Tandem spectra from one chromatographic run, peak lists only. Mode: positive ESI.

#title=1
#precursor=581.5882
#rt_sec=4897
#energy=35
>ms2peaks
251.108 8
260.226 7
287.069 19
301.089 8
330.208 8
339.225 8
363.135 9
365.199 12
375.290 8
381.223 8
409.268 15
413.423 9
419.515 9
431.217 9
477.417 9
483.402 8
497.321 10
503.474 7
508.473 10
521.348 16
523.466 17
534.934 9
545.154 43
551.459 8
553.543 11
561.611 10
563.202 100
566.355 7
$$$$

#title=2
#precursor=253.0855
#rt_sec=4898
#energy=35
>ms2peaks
95.107 3
102.951 3
122.992 5
128.902 15
151.061 100
151.898 5
175.018 6
179.083 3
182.876 7
189.085 4
195.183 4
197.179 13
205.150 3
206.764 13
211.236 12
217.187 12
225.181 12
235.076 52
238.196 15
$$$$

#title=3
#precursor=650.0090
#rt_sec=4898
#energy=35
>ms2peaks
254.910 13
271.154 42
272.138 16
345.242 10
385.659 12
399.205 18
402.779 13
435.168 12
457.136 11
465.450 11
475.298 18
485.331 13
491.480 10
493.502 9
501.497 11
508.461 19
517.214 14
529.412 22
530.484 9
551.709 9
561.633 18
572.280 12
589.506 46
591.484 12
593.454 23
614.996 9
631.433 100
632.674 33
$$$$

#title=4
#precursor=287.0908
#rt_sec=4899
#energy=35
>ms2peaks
201.045 3
202.931 100
255.180 3
269.132 3
$$$$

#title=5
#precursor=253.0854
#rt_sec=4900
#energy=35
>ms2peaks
97.028 4
122.920 4
128.938 13
133.016 5
146.953 4
149.037 7
151.004 100
151.963 5
154.125 3
155.075 4
168.965 3
176.954 6
179.094 10
185.116 10
188.983 4
190.895 4
193.085 9
194.959 10
196.855 14
207.049 5
209.242 9
210.200 5
211.129 5
217.085 8
223.868 8
225.130 20
238.174 17
251.045 4
$$$$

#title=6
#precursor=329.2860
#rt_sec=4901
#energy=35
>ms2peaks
98.996 3
123.072 4
137.076 4
144.971 4
165.108 4
174.946 5
183.153 4
187.084 5
199.065 3
203.040 4
204.830 3
229.121 4
233.148 3
251.139 17
252.986 31
255.161 10
269.072 12
288.000 5
293.269 8
297.245 5
311.176 100
312.132 6
$$$$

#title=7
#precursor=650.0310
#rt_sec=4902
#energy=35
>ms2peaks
271.044 68
285.218 18
311.107 14
315.284 13
356.225 11
389.243 12
397.449 17
398.993 16
459.221 29
475.135 30
477.572 12
483.270 19
487.538 20
502.401 18
517.437 22
543.476 15
550.808 23
557.673 12
561.650 23
573.934 24
575.369 31
589.425 50
591.454 10
604.112 11
607.830 10
621.418 10
631.398 100
632.226 37
$$$$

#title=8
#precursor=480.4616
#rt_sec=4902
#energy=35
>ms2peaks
153.170 9
163.910 6
207.055 7
236.145 7
259.080 21
259.900 19
264.080 8
299.225 46
315.218 10
335.297 7
353.762 23
363.390 6
375.141 10
382.733 14
384.359 8
391.300 16
392.293 12
405.989 15
423.486 11
424.337 13
434.949 16
444.110 16
444.869 15
446.530 8
450.913 9
452.102 12
462.307 100
470.856 14
$$$$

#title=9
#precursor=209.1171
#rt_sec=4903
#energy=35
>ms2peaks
168.008 42
177.043 8
181.069 11
194.084 100
$$$$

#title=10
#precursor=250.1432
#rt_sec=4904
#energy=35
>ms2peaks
96.078 13
115.924 6
118.101 6
123.124 6
133.906 9
135.850 7
139.154 4
148.141 18
149.086 11
149.864 4
162.201 9
169.942 4
173.857 51
176.122 11
179.904 7
187.195 6
188.016 5
190.045 16
202.099 5
204.025 26
217.067 7
221.130 5
222.162 43
223.031 11
232.123 100
233.174 7
235.040 15
243.187 9
$$$$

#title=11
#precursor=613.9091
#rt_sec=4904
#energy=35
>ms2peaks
285.033 44
311.065 64
367.389 64
385.425 33
388.988 45
398.208 42
406.245 37
408.794 54
411.360 43
423.354 39
441.286 35
443.390 42
446.864 53
467.700 41
480.667 61
481.330 51
494.120 34
497.285 46
521.455 62
529.118 79
539.306 46
554.607 54
577.491 66
578.346 39
581.404 61
582.359 42
595.620 100
596.473 65
$$$$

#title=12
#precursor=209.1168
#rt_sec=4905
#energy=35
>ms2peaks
167.959 44
177.033 7
181.099 12
194.132 100
$$$$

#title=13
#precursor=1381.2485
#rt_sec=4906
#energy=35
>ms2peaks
569.377 100
$$$$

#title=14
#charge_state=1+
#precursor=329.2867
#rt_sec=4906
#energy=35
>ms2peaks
108.891 3
130.908 4
174.965 12
176.844 5
185.109 5
229.230 5
249.209 4
251.077 27
252.945 47
255.196 15
269.113 7
270.155 6
273.111 5
279.844 9
283.180 4
285.115 4
288.049 4
292.916 4
311.156 100
312.105 6
$$$$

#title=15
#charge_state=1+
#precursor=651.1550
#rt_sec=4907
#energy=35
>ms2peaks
271.072 100
433.150 5
475.223 3
519.107 60
565.133 6
$$$$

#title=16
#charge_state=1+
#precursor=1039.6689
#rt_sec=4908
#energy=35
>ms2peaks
502.458 34
520.444 100
534.328 7
623.122 9
$$$$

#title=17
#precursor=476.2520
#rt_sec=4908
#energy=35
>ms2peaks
271.056 44
272.138 100
316.024 4
351.220 3
364.272 4
368.961 8
374.241 6
380.787 3
384.933 4
402.186 10
422.122 4
429.166 3
430.339 4
431.484 4
433.352 25
434.116 4
457.736 12
458.534 13
459.431 10
$$$$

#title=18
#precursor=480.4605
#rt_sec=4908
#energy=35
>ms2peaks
154.125 25
162.956 12
167.139 15
228.034 17
234.964 14
243.003 20
272.124 29
281.048 31
289.286 12
299.298 55
307.271 22
323.315 47
335.169 19
336.394 15
338.169 30
340.693 18
364.183 12
378.024 22
390.289 85
406.472 17
420.374 42
421.007 23
423.139 28
442.821 18
452.449 18
462.272 100
463.341 52
471.009 39
$$$$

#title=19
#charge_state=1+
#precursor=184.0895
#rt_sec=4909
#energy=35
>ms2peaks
70.001 4
85.947 22
100.018 10
105.063 5
106.022 6
124.009 15
129.914 4
137.981 19
140.022 4
142.002 11
142.999 3
148.011 39
152.008 8
154.991 9
156.104 16
165.994 100
167.064 7
168.860 10
$$$$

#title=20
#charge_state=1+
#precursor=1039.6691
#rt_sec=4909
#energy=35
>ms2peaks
502.370 39
520.429 100
534.437 5
623.317 9
$$$$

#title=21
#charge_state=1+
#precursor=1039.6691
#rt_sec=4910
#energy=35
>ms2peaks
502.389 30
503.399 16
520.291 100
521.402 82
534.387 7
535.462 5
623.289 7
624.166 6
981.574 7
$$$$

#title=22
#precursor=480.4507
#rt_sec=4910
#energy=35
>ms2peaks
205.153 13
259.318 24
260.070 10
282.019 19
283.103 22
287.170 8
289.013 29
292.994 23
319.053 16
321.085 10
328.250 11
330.104 22
333.226 11
340.028 24
346.342 11
351.427 9
352.266 40
367.445 16
396.418 15
401.320 11
406.418 28
408.234 12
420.333 16
421.271 27
423.106 77
437.940 9
462.340 100
463.326 50
$$$$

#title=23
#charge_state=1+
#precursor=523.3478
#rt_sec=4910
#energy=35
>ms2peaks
184.010 10
185.187 9
186.108 6
187.059 3
503.333 8
505.400 100
$$$$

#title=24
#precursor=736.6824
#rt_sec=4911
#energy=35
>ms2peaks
257.278 22
271.212 95
349.762 38
386.936 38
394.330 24
396.421 25
405.401 23
415.692 34
516.241 25
537.117 44
556.450 56
575.078 29
584.323 25
592.487 30
609.598 22
616.672 33
619.784 36
622.682 23
636.666 53
660.208 34
677.533 32
682.610 24
683.705 24
687.419 31
690.736 62
692.034 36
718.134 100
719.749 69
$$$$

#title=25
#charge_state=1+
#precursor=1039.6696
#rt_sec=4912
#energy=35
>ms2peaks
502.316 36
503.465 23
520.356 100
521.329 85
534.479 9
535.432 5
623.286 11
624.330 8
981.687 5
$$$$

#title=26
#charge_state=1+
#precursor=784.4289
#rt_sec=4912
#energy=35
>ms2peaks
604.396 17
622.273 100
$$$$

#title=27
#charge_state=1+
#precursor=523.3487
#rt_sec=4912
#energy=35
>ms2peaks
184.111 9
185.119 5
186.085 10
465.344 4
503.255 7
505.354 100
$$$$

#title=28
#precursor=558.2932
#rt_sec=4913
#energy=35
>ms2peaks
358.062 5
359.963 4
367.651 3
386.421 4
483.367 5
496.389 3
499.116 100
508.118 6
521.041 5
522.908 3
526.389 4
528.148 4
539.569 14
540.730 12
$$$$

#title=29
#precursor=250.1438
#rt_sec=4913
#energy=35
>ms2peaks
82.049 15
95.943 21
99.870 8
148.007 9
162.170 13
165.903 7
173.054 45
174.114 52
179.965 16
183.213 16
186.166 9
189.186 7
192.132 8
194.129 100
201.150 12
204.085 63
207.049 32
208.163 28
215.091 28
217.957 9
220.230 25
221.884 33
222.908 18
232.103 97
233.033 13
235.171 14
241.173 14
241.813 7
$$$$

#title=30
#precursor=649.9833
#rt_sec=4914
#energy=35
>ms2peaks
253.172 21
271.115 100
277.089 36
319.272 20
321.149 29
323.249 18
335.270 26
361.227 18
375.761 29
380.466 17
393.443 19
395.044 18
474.836 28
476.190 18
481.085 23
502.790 33
518.615 18
520.517 31
535.444 18
548.239 23
562.534 22
570.648 22
590.518 60
593.372 63
604.075 21
613.653 43
631.316 66
632.230 70
$$$$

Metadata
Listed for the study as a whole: Petroselinum crispum, blank sample
Acquired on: LTQ-FT (Thermo Fisher Scientific)
This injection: tissue: shoot; cultivar: Paramount; treatment: greenhouse grown; organism: Petroselinum crispum
Title: LC-MS analysis of parsley
Accession: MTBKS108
